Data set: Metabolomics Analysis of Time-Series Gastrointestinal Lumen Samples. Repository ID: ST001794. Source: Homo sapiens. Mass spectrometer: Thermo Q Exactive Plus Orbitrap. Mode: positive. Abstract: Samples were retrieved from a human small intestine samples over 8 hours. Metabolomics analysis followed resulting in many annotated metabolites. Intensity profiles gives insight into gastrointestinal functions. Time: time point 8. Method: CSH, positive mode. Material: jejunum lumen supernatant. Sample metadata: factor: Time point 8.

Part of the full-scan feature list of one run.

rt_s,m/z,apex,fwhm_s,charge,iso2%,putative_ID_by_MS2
373,627.499,4.3e6,5,1,9,
373,622.543,2.7e6,5,1,10,DG 35:3; C38H68O5 [M+NH4]+
375,788.620,1.5e6,6,-,-,C44H87NO8P+
376,413.268,5.1e6,14,1,4,
378,186.059,4.0e6,28,-,-,
381,589.483,5.7e6,4,1,8,
382,584.527,2.8e6,4,1,10,DG 32:1; C35H66O5 [M+NH4]+
382,149.024,1.7e6,7,-,-,C8H5O3+
382,720.557,7.1e6,5,1,10,PE 34:0; C39H78NO8P [M+H]+
382,436.344,6.3e6,24,1,5,
382,141.001,5.2e6,6,-,-,
382,665.514,4.9e6,4,1,10,
383,688.591,1.7e6,5,1,14,
384,660.559,6.8e6,5,1,11,C41H74NO5+
385,575.505,8.3e6,8,1,8,C37H67O4+
385,1208.008,4.3e6,6,1,34,
385,339.291,3.7e6,4,1,-,C21H39O3+
385,311.259,3.2e6,4,1,-,
385,593.516,1.8e6,8,1,11,
386,680.621,5.4e6,7,-,-,
388,590.517,6.0e6,6,1,7,C37H68NO4+
388,631.472,2.4e6,7,1,-,
388,618.548,2.0e6,5,1,9,
388,610.543,9.3e7,8,1,9,
388,615.498,3.9e7,7,1,9,
388,639.578,1.0e7,7,1,-,
388,694.637,6.0e6,8,1,-,
388,681.625,2.5e6,8,1,5,
389,313.275,2.8e6,5,1,-,
390,141.001,5.5e6,10,-,-,
390,1234.022,2.5e6,2,1,36,
392,666.596,7.0e6,7,1,-,
393,636.559,1.3e9,5,1,10,DG 36:3; C39H70O5 [M+NH4]+
393,601.521,6.6e7,5,1,10,C39H70O5 [M+H-H2O]+
393,619.532,3.4e7,5,1,10,
393,339.290,2.8e7,4,1,3,C21H39O3+
393,337.275,2.5e7,5,1,3,
393,159.137,1.4e7,5,2,-,
393,159.141,9.5e6,5,-,-,
393,159.387,5.9e6,5,-,-,
393,159.392,3.8e6,5,-,-,
393,636.276,3.0e6,5,1,-,
393,650.573,1.7e6,6,-,-,
393,662.576,1.6e6,4,-,-,
394,1260.038,8.8e6,5,1,35,
394,663.570,4.1e6,6,-,-,
394,641.513,1.1e8,6,1,10,C39H70O5 [M+Na]+
394,664.590,6.0e7,6,1,-,
394,706.637,1.2e7,6,1,13,
394,720.652,1.1e7,7,1,-,C45H86NO5+
394,692.621,4.2e6,6,1,-,
394,657.487,3.8e6,8,1,18,
396,149.024,2.3e6,15,-,-,C8H5O3+
396,709.501,1.8e6,4,1,-,
396,141.001,5.7e6,9,1,-,
399,214.086,1.9e6,4,-,-,
402,603.499,2.3e6,4,1,7,
402,667.530,2.3e6,4,1,9,
405,629.514,2.2e7,5,1,9,C38H70O5 [M+Na]+
405,624.559,1.8e7,4,1,9,DG 35:2; C38H70O5 [M+NH4]+
405,436.344,6.4e6,24,1,-,
405,652.591,5.9e6,4,1,12,
405,645.488,2.1e6,5,1,-,
405,589.521,1.7e6,4,-,-,
405,708.653,1.6e6,4,1,-,
409,141.001,5.3e6,15,-,-,
410,413.268,4.6e6,20,1,5,
413,569.435,3.5e6,6,1,10,
413,149.024,2.1e6,5,-,-,C8H5O3+
413,548.506,5.5e7,5,1,8,C35H66NO3+
413,576.538,1.5e7,5,1,8,
413,553.461,5.9e6,5,1,8,
413,475.416,4.3e6,5,1,7,
413,632.600,2.4e6,5,1,12,
413,618.585,2.2e6,5,1,13,
413,419.353,1.6e6,5,1,-,
414,226.952,1.5e6,22,-,-,
416,478.391,6.1e6,29,1,5,C29H52NO4+
416,591.498,3.7e6,3,1,9,
417,130.160,8.6e6,55,1,-,C8H20N+
418,492.407,3.9e6,28,-,-,C30H54NO4+
419,618.517,1.6e7,4,1,-,
419,633.489,2.2e6,4,1,12,
419,586.543,2.1e6,5,1,8,DG 32:0; C35H68O5 [M+NH4]+
419,685.502,1.9e6,3,1,-,
420,617.514,4.0e7,4,-,-,
420,1212.040,7.9e6,3,1,36,
420,696.653,6.9e6,4,1,11,
420,682.637,6.0e6,4,1,13,C42H84NO5+
420,617.589,5.9e6,4,1,-,
420,642.596,2.6e6,4,-,-,
421,612.559,4.3e8,4,1,9,DG 34:1; C37H70O5 [M+NH4]+
421,577.521,5.5e7,4,1,9,C37H69O4+
421,313.275,2.2e7,4,1,3,C19H37O3+
421,595.532,1.1e7,5,1,10,C37H70O5 [M+H]+
421,153.137,4.3e6,4,-,-,
421,153.141,3.0e6,4,-,-,
421,153.387,1.7e6,4,-,-,
423,1238.054,7.1e6,3,1,39,
423,1233.099,1.7e6,2,-,-,
423,643.529,1.0e8,6,1,10,
423,1266.076,6.2e6,7,-,-,
423,665.587,3.8e6,10,-,-,
423,659.504,3.5e6,10,-,-,
423,643.052,2.4e6,4,-,-,
423,634.142,2.4e6,4,-,-,
423,265.254,2.0e6,5,-,-,
423,638.575,2.8e9,5,1,10,DG 36:2; C39H72O5 [M+NH4]+
423,603.537,2.5e8,5,1,10,C39H71O4+
423,339.291,2.2e8,5,1,3,C21H39O3+
423,621.548,5.7e7,5,-,-,C39H73O5+
423,159.641,2.7e7,5,2,-,
423,159.645,2.1e7,5,2,-,
423,159.891,1.2e7,5,-,-,
423,159.895,8.9e6,5,-,-,
423,623.556,6.0e6,5,1,-,
423,1259.116,4.7e6,5,-,-,C78H148NO10+
423,304.178,2.5e6,4,-,-,
423,1084.917,1.6e6,2,-,-,
425,1260.119,4.0e6,5,1,-,
425,639.287,2.4e6,5,-,-,
425,638.883,4.3e6,2,-,-,
425,642.586,5.6e6,6,-,-,
425,150.881,2.4e6,5,-,-,
425,1267.079,2.3e6,5,-,-,
426,622.552,2.5e7,5,-,-,
426,638.512,1.8e7,6,1,-,
426,1264.070,1.6e7,7,1,-,
426,638.524,1.3e7,4,1,-,
426,638.494,5.8e6,4,1,-,
426,638.476,2.6e6,2,-,-,
426,638.690,2.5e6,5,-,-,
426,339.273,2.2e6,6,-,-,
426,660.507,1.9e6,10,-,-,
426,150.885,1.6e6,6,-,-,
426,159.648,1.5e6,3,-,-,
427,638.277,5.3e6,2,-,-,
427,652.591,1.6e6,4,-,-,
429,666.606,4.4e7,8,1,10,
429,722.669,1.0e7,5,1,12,
429,708.653,1.0e7,5,1,15,
429,694.638,3.5e6,5,1,14,
429,149.024,2.6e6,5,-,-,
429,711.517,1.6e6,4,1,-,
430,141.001,5.4e6,11,-,-,
431,664.590,5.2e6,4,-,-,DG 38:3; C41H74O5 [M+NH4]+
431,669.546,2.2e6,5,1,10,C41H74NaO5+
434,149.024,1.6e6,6,-,-,C8H5O3+
441,631.530,8.1e6,4,1,9,
441,626.574,3.4e6,4,1,10,DG 35:1; C38H72O5 [M+NH4]+
441,149.024,1.8e6,4,-,-,C8H5O3+
442,141.001,5.3e6,10,-,-,
445,657.546,5.6e6,4,1,11,
445,652.590,2.9e6,4,1,-,DG 37:2; C40H74O5 [M+NH4]+
448,141.001,5.3e6,13,-,-,
451,413.268,6.7e6,25,1,-,
453,850.678,1.6e6,5,1,17,
457,226.952,1.7e6,29,-,-,
457,619.530,2.3e6,3,1,8,
461,640.590,7.1e7,4,1,9,DG 36:1; C39H74O5 [M+NH4]+
461,645.545,2.2e7,6,1,11,
461,668.621,1.5e7,5,1,11,
461,605.552,8.5e6,4,1,11,C39H73O4+
461,724.684,4.4e6,5,1,15,
461,339.291,4.2e6,4,1,-,C21H39O3+
461,710.668,3.8e6,5,1,13,
461,341.306,3.5e6,4,1,-,
461,1268.101,3.5e6,4,1,36,
461,149.024,2.7e6,15,-,-,C8H5O3+
461,623.563,1.5e6,4,1,11,
462,666.606,1.9e7,4,1,-,DG 38:2; C41H76O5 [M+NH4]+
463,695.641,1.8e6,5,-,-,
464,671.561,7.6e6,5,1,11,C41H76NaO5+
464,436.344,5.9e6,205,1,-,
464,141.001,5.4e6,7,1,-,
464,694.637,4.4e6,5,-,-,
469,141.001,5.1e6,3,-,-,
472,149.024,1.6e6,3,-,-,C8H5O3+
477,149.024,1.8e6,4,-,-,C8H5O3+
480,149.024,1.7e6,5,-,-,C8H5O3+
487,149.024,1.7e6,5,-,-,C8H5O3+
488,149.024,1.6e6,3,-,-,C8H5O3+
492,149.024,1.9e6,3,-,-,C8H5O3+
498,149.024,1.9e6,5,-,-,C8H5O3+
500,673.577,1.0e7,5,1,11,
500,668.622,6.0e6,5,1,11,DG 38:1; C41H78O5 [M+NH4]+
500,696.653,1.8e6,4,1,12,
501,158.028,1.7e7,131,-,-,
502,141.001,5.7e6,40,1,-,
512,863.677,2.4e6,5,1,20,
512,214.086,2.4e6,7,-,-,
516,141.001,5.3e6,22,1,-,
518,149.024,1.8e6,6,-,-,C8H5O3+
533,214.086,2.3e6,3,-,-,
533,149.024,2.0e6,16,-,-,C8H5O3+
535,701.608,4.9e6,5,1,12,
535,696.653,1.8e6,5,1,13,
536,158.028,1.6e7,53,-,-,
542,149.024,1.8e6,2,-,-,C8H5O3+
543,141.001,5.6e6,70,-,-,
